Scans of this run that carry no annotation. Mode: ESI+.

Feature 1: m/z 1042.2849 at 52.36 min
730.438	100
731.443	41
411.191	25
476.215	10
732.438	9
413.205	7
585.446	7
462.128	6
271.927	6
167.980	6
412.194	6
435.189	5
464.128	5
273.925	5

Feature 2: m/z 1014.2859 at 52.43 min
730.438	100
435.188	76
731.440	42
433.173	33
411.189	21
167.980	20
86.097	12
545.458	11
578.290	11
401.858	9
146.982	7
462.135	6
460.119	6
732.443	6
413.208	6
568.787	6
268.264	5
293.911	5
774.378	5
436.191	5
464.128	5
90.977	5

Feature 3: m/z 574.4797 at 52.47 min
574.481	100
81.070	4
556.550	3
59.050	2
121.101	2
318.318	2
57.071	2
302.868	2
95.086	2
90.977	2
109.102	2
290.245	1
123.117	1
89.060	1

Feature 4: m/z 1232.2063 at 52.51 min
641.749	100
615.771	95
521.849	45
659.760	45
613.772	41
519.851	39
639.751	34
640.751	33
614.774	30
523.849	28
574.670	17
657.762	13
730.436	12
517.852	11
658.763	11
520.852	11
642.751	10
522.851	10
572.669	9
600.692	9
442.768	9
444.764	9

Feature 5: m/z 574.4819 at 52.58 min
574.481	100
57.071	5
89.060	3
90.977	3
109.102	2
556.544	2
59.050	2
81.070	2
95.086	2
71.086	2
369.444	1
188.975	1
117.963	1

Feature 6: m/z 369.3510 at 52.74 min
369.350	100
161.132	72
147.117	72
135.117	45
109.101	45
95.086	38
81.070	32
175.148	28
149.132	24
123.117	21
83.086	20
97.101	20
243.210	19
215.179	18
121.101	17
259.242	17
203.179	16
189.164	16
111.117	15
57.071	14
133.101	13
71.086	13

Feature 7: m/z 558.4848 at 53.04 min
558.485	100
59.050	83
117.091	25
57.034	6
95.086	3

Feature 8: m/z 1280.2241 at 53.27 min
639.752	100
613.773	89
657.763	44
519.852	40
521.850	31
637.755	27
611.775	25
517.853	24
638.755	21
612.780	16
572.673	15
655.766	14
640.753	13
520.852	10
598.685	9
730.435	8
614.776	7
656.766	7
442.768	7
518.855	6
104.107	5
440.769	5

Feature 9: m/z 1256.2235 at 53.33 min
639.752	100
613.772	94
519.851	42
521.849	40
657.763	38
637.753	27
611.772	24
638.754	20
517.854	19
612.776	19
614.775	15
641.749	14
615.775	12
640.753	12
520.852	12
572.675	11
598.688	10
655.765	10
523.849	9
656.763	8
659.763	7
658.763	7

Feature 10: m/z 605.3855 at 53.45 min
605.388	100
81.070	2
545.362	2
90.977	2
95.086	2
109.101	2
427.250	2
364.782	1
249.196	1
239.211	1
242.142	1
67.031	1
148.090	1
255.866	1
56.988	1

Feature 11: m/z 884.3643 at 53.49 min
730.438	100
411.190	22
731.442	15
167.979	14
476.214	10
271.927	10
462.133	9
185.990	8
299.196	7
413.208	7
435.187	6
460.119	5
687.395	5
478.232	4

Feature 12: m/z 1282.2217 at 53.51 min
615.770	100
641.749	97
613.772	45
659.761	43
521.849	40
614.774	38
639.752	36
519.850	34
640.753	31
523.847	21
658.763	18
730.433	15
522.853	14
574.671	12
657.759	12
642.751	10
520.851	9
600.686	9
444.767	9
517.853	8
616.770	7
442.767	7

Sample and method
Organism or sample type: Bathymodiolus childressi
MS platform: Q Exactive
Preparation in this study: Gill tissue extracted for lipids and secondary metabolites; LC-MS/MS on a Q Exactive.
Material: gill tissue
Title: Bathymodiolus comp
Repository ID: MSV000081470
